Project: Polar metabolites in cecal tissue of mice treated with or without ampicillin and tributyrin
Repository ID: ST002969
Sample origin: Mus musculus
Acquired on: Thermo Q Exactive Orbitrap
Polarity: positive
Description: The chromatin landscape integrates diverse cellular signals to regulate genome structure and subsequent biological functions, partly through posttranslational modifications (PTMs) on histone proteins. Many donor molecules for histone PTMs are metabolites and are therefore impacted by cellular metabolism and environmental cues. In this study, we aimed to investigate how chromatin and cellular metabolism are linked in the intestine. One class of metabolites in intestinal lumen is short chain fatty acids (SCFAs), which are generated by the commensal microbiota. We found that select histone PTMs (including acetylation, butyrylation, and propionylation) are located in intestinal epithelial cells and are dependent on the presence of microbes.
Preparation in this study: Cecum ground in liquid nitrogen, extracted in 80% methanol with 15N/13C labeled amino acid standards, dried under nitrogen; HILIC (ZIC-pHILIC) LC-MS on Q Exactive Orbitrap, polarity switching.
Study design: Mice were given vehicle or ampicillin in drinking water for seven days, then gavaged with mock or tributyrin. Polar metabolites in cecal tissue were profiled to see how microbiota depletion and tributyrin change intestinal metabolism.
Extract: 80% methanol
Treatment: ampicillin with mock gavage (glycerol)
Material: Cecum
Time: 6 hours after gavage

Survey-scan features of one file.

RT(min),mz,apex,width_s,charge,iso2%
4.85,200.074,1.2e5,9,-,-
4.85,302.196,1.0e5,20,-,-
4.85,144.066,9.5e4,11,-,-
4.85,232.100,7.5e4,11,-,-
4.85,132.011,7.5e4,9,-,-
4.85,481.400,7.9e5,9,1,-
4.85,444.369,7.8e5,9,1,-
4.85,462.297,6.7e5,9,1,-
4.85,504.308,6.2e5,9,1,-
4.85,550.278,4.6e5,7,-,-
4.85,514.283,2.8e5,9,-,-
4.85,446.259,2.7e5,5,-,-
4.85,865.408,2.7e5,7,-,-
4.85,484.282,2.5e5,7,-,-
4.85,529.295,2.4e5,5,-,-
4.85,536.371,2.3e5,13,-,-
4.85,574.278,1.7e5,7,-,-
4.85,694.464,1.7e5,7,-,-
4.85,536.269,1.5e5,7,-,-
4.85,512.269,7.5e4,7,-,-
4.88,147.076,6.1e5,9,-,-
4.88,316.248,3.5e5,9,1,-
4.88,258.243,3.3e5,9,1,-
4.88,230.175,2.3e5,7,-,-
4.88,416.337,1.8e5,11,1,-
4.88,212.164,1.7e5,9,-,-
4.88,154.050,1.6e5,9,-,-
4.88,97.076,1.4e5,9,-,-
4.88,206.085,1.2e5,9,-,-
4.88,287.055,1.1e5,9,-,-
4.88,84.044,1.0e5,25,-,-
4.88,136.039,1.0e5,7,-,-
4.88,216.123,9.2e4,11,-,-
4.88,177.066,7.8e4,7,-,-
4.88,414.322,7.1e4,9,-,-
4.88,267.134,7.0e4,9,-,-
4.88,209.081,6.6e4,11,-,-
4.88,157.097,6.4e4,22,-,-
4.88,245.096,6.4e4,9,-,-
4.88,462.267,8.4e5,13,1,-
4.88,468.345,7.6e5,11,1,-
4.88,515.315,4.8e5,13,1,-
4.88,471.281,4.4e5,11,-,-
4.88,666.433,3.8e5,7,-,-
4.88,476.276,3.2e5,7,-,-
4.88,786.528,2.5e5,11,-,-
4.88,506.324,1.9e5,9,-,-
4.88,753.448,1.7e5,7,-,-
4.88,810.527,1.6e5,11,-,-
4.88,552.330,1.1e5,9,-,-
4.88,601.519,9.9e4,46,-,-
4.88,692.448,9.9e4,5,-,-
4.88,625.265,9.8e4,7,-,-
4.91,170.092,5.3e5,11,1,-
4.91,330.264,4.8e5,40,1,-
4.91,314.233,2.1e5,9,-,-
4.91,176.128,2.0e5,20,-,-
4.91,228.269,2.0e5,44,1,-
4.91,318.300,1.9e5,11,1,-
4.91,332.331,1.8e5,11,1,-
4.91,246.134,1.6e5,11,-,-
4.91,388.306,1.5e5,7,-,-
4.91,386.290,1.3e5,9,-,-
4.91,384.274,1.2e5,9,1,-
4.91,271.060,6.8e4,7,-,-
4.91,115.050,6.7e4,9,-,-
4.91,362.254,6.6e4,13,-,-
4.91,840.573,6.7e5,14,-,-
4.91,762.528,5.4e5,14,1,19
4.91,605.550,4.1e5,16,1,-
4.91,839.561,3.3e5,16,-,-
4.91,815.561,3.0e5,13,1,-
4.91,477.139,2.1e5,9,-,-
4.91,638.402,1.8e5,7,-,-
4.91,599.503,1.7e5,22,-,-
4.91,604.538,1.7e5,15,-,-
4.91,839.634,1.3e5,46,-,-
4.91,796.619,1.0e5,68,-,-
4.91,578.522,9.8e4,18,-,-
4.91,815.691,9.8e4,24,-,-
4.91,689.559,7.0e4,7,-,-
4.94,204.087,6.6e5,11,1,-
4.94,204.069,4.2e5,13,1,-
4.94,216.160,3.6e5,13,1,-
4.94,198.149,3.5e5,13,-,-
4.94,186.058,3.1e5,11,-,-
4.94,125.071,2.9e5,20,-,-
4.94,196.076,2.8e5,11,-,-
4.94,304.300,1.8e5,16,1,-
4.94,326.125,1.4e5,5,-,-
4.94,208.076,1.1e5,13,-,-
4.94,186.076,1.1e5,13,-,-
4.94,188.092,1.1e5,15,-,-
4.94,190.065,8.9e4,11,-,-
4.94,193.072,8.8e4,11,-,-
4.94,479.325,3.4e5,18,-,-
4.94,718.537,2.4e5,47,-,-
4.94,769.556,2.1e5,73,1,-
4.94,701.559,1.8e5,18,-,-
4.94,654.377,1.4e5,7,-,-
